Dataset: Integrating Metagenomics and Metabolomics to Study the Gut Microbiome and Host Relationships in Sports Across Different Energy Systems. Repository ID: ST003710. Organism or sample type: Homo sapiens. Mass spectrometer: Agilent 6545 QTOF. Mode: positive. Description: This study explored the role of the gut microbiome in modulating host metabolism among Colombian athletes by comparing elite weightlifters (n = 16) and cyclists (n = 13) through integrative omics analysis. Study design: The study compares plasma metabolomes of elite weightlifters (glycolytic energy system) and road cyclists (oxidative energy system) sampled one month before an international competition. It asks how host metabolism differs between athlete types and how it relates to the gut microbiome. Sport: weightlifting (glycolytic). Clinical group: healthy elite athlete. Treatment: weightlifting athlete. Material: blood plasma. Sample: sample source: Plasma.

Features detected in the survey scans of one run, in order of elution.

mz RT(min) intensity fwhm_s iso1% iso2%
700.527 15.56 1.3e3 7 - -
503.259 15.57 3.7e3 4 - -
774.656 15.57 2.7e3 27 - -
502.398 15.57 2.6e3 10 - -
771.533 15.57 2.2e3 7 - -
776.610 15.57 1.8e3 5 - -
119.086 15.57 1.6e3 12 - -
468.421 15.59 5.2e3 6 - -
828.682 15.59 4.2e3 43 - -
501.394 15.59 4.2e3 11 - -
929.481 15.59 3.5e3 60 - -
628.506 15.59 1.6e3 7 - -
746.678 15.59 1.5e3 11 - -
573.450 15.59 1.5e3 10 - -
880.720 15.59 1.5e3 8 - -
223.064 15.61 8.8e3 4 - -
355.070 15.61 8.7e3 5 - -
281.051 15.61 6.3e3 5 - -
356.071 15.61 4.0e3 9 - -
555.178 15.61 2.9e3 8 - -
767.536 15.61 2.7e3 8 - -
781.663 15.61 1.9e3 5 - -
846.631 15.61 1.7e3 14 - -
475.379 15.61 1.6e3 11 - -
832.697 15.61 1.5e3 24 - -
772.618 15.62 1.0e4 64 - -
561.414 15.62 6.4e3 15 55 -
813.738 15.62 2.4e3 20 - -
818.514 15.62 2.1e3 8 - -
824.606 15.62 2.1e3 8 81 -
149.045 15.62 1.9e3 20 - -
62.929 15.62 1.9e3 19 - -
948.485 15.62 1.6e3 16 - -
831.620 15.62 1.6e3 8 - -
814.568 15.64 3.3e3 21 - -
823.631 15.64 3.0e3 6 - -
309.280 15.64 1.9e3 6 - -
504.413 15.64 1.7e3 11 - -
517.388 15.64 1.7e3 7 - -
150.027 15.64 1.6e3 10 - -
283.264 15.64 1.5e3 9 - -
117.091 15.66 1.8e3 23 - -
410.349 15.66 1.4e3 6 - -
822.597 15.67 3.5e3 11 - -
862.507 15.67 2.5e3 117 87 -
852.268 15.67 2.3e3 17 - -
888.492 15.67 2.0e3 8 - -
352.340 15.67 1.9e3 27 - -
777.583 15.67 1.7e3 6 - -
419.352 15.67 1.6e3 6 - -
598.086 15.69 3.6e3 4 - -
707.588 15.69 2.6e3 38 - -
391.354 15.69 2.3e3 5 - -
837.671 15.69 2.1e3 9 - -
851.570 15.69 1.9e3 15 - -
767.628 15.69 1.7e3 19 - -
535.472 15.71 2.3e3 5 - -
104.108 15.71 1.7e3 13 - -
766.535 15.72 5.6e3 11 - -
89.060 15.72 3.3e3 53 - -
185.117 15.72 2.2e3 24 - -
748.597 15.72 1.9e3 4 - -
111.117 15.72 1.9e3 9 - -
635.483 15.72 1.7e3 12 - -
458.349 15.72 1.5e3 12 - -
564.440 15.74 6.9e3 11 37 -
583.077 15.74 6.1e3 4 60 -
928.479 15.74 4.9e3 51 - -
840.639 15.74 2.5e3 85 - -
826.563 15.74 2.2e3 9 - -
403.359 15.74 1.8e3 9 - -
788.663 15.76 5.9e3 23 - -
619.492 15.76 4.9e3 20 48 -
773.651 15.76 3.8e3 54 - -
430.383 15.77 7.8e3 32 38 -
753.560 15.77 2.8e3 21 - -
844.578 15.77 2.7e3 21 - -
608.466 15.77 1.9e3 21 - -
772.695 15.77 1.9e3 16 - -
672.534 15.77 1.4e3 7 - -
568.403 15.79 5.6e3 4 103 -
816.629 15.79 2.4e3 11 - -
801.677 15.79 1.9e3 7 - -
181.159 15.79 1.7e3 4 - -
820.684 15.79 1.5e3 9 - -
820.617 15.80 9.9e3 58 - -
730.588 15.80 3.2e3 53 - -
451.379 15.82 1.0e4 5 - -
367.358 15.82 8.0e3 4 - -
405.374 15.82 7.1e3 5 - -
821.589 15.82 6.2e3 29 - -
291.232 15.82 5.9e3 4 - -
822.073 15.82 3.4e3 5 - -
748.612 15.82 3.3e3 78 - -
507.346 15.82 2.6e3 6 - -
722.549 15.82 2.3e3 12 - -
744.206 15.82 1.9e3 11 - -
678.508 15.82 1.8e3 16 - -
749.592 15.82 1.6e3 11 - -
750.592 15.82 1.6e3 8 - -
379.285 15.84 8.3e3 6 22 -
553.726 15.84 6.1e3 5 85 -
539.432 15.84 5.9e3 9 - -
1057.294 15.85 1.9e3 11 - -
298.380 15.85 1.9e3 65 - -
279.093 15.85 1.7e3 13 - -
539.051 15.87 9.0e3 4 63 -
391.357 15.87 7.3e3 9 - -
849.274 15.87 5.9e3 89 - -
800.059 15.87 4.4e3 5 - -
322.319 15.87 4.2e3 8 - -
198.186 15.87 3.2e3 15 - -
226.217 15.87 2.9e3 8 - -
268.264 15.87 2.8e3 6 - -
815.689 15.87 2.3e3 35 - -
595.352 15.87 1.9e3 5 - -
360.325 15.89 6.2e3 8 - -
798.630 15.89 5.8e3 60 - -
577.388 15.89 4.6e3 7 - -
135.117 15.89 4.1e3 36 - -
97.101 15.89 3.5e3 21 - -
69.070 15.89 3.5e3 13 - -
522.468 15.89 2.9e3 6 - -
776.610 15.89 2.8e3 13 - -
111.117 15.89 2.6e3 12 - -
485.400 15.89 2.4e3 6 - -
170.154 15.89 2.3e3 6 - -
543.402 15.89 2.3e3 7 - -
296.296 15.89 2.2e3 7 - -
776.520 15.89 1.9e3 6 - -
848.555 15.90 1.0e4 16 59 -
354.194 15.90 9.7e3 5 - -
741.532 15.90 8.9e3 46 - -
857.587 15.90 8.5e3 6 - -
395.221 15.90 6.8e3 4 - -
726.621 15.90 5.1e3 11 - -
753.584 15.90 5.0e3 6 - -
805.617 15.90 4.8e3 6 - -
550.630 15.90 4.0e3 22 - -
842.598 15.90 3.9e3 5 47 -
779.542 15.90 3.8e3 9 - -
803.602 15.90 3.4e3 14 - -
535.400 15.90 3.2e3 10 - -
844.618 15.90 3.0e3 29 - -
441.298 15.90 3.0e3 16 - -
824.617 15.90 3.0e3 43 - -
830.691 15.90 3.0e3 39 - -
203.143 15.90 2.7e3 6 - -
824.646 15.90 2.6e3 112 - -
223.170 15.90 2.6e3 6 - -
779.604 15.90 2.5e3 9 - -
750.575 15.90 2.5e3 5 - -
540.438 15.90 2.4e3 6 - -
449.363 15.90 2.1e3 9 - -
573.452 15.90 2.0e3 12 - -
797.590 15.92 9.9e3 14 - -
738.545 15.92 8.8e3 36 60 -
777.546 15.92 8.0e3 5 86 -
524.374 15.92 5.7e3 6 84 -
822.484 15.92 3.7e3 10 - -
815.576 15.92 3.0e3 6 - -
184.170 15.92 2.9e3 7 - -
743.538 15.92 2.8e3 25 - -
697.526 15.92 2.6e3 6 - -
848.612 15.92 2.5e3 10 - -
848.648 15.92 2.5e3 73 - -
857.716 15.92 2.3e3 39 - -
850.667 15.92 2.2e3 22 - -
615.459 15.92 2.2e3 7 - -
851.570 15.92 1.9e3 11 - -
399.251 15.92 1.8e3 19 - -
422.304 15.94 8.5e3 9 31 -
565.405 15.94 5.0e3 9 58 -
408.367 15.94 3.8e3 9 - -
114.092 15.94 3.6e3 7 - -
802.666 15.94 3.5e3 13 56 -
212.201 15.94 3.5e3 12 - -
254.249 15.94 3.3e3 8 - -
282.279 15.94 3.3e3 12 - -
142.123 15.94 3.2e3 7 - -
156.138 15.94 3.1e3 10 - -
303.305 15.94 3.1e3 8 - -
789.666 15.94 3.0e3 30 - -
128.107 15.94 2.3e3 7 - -
100.076 15.94 2.2e3 7 - -
794.721 15.94 1.8e3 13 - -
820.607 15.95 9.6e3 11 - -
509.700 15.95 5.8e3 4 82 -
385.351 15.95 3.8e3 9 - -
755.606 15.95 3.0e3 12 - -
501.394 15.95 2.9e3 8 - -
149.133 15.95 2.1e3 11 - -
920.468 15.95 2.0e3 7 - -
745.669 15.95 1.8e3 8 - -
865.528 15.95 1.7e3 8 - -
773.652 15.97 3.9e3 18 - -
757.037 15.97 3.0e3 6 - -
403.358 15.97 2.7e3 10 - -
474.314 15.99 9.6e3 4 - -
279.232 15.99 8.2e3 5 - -
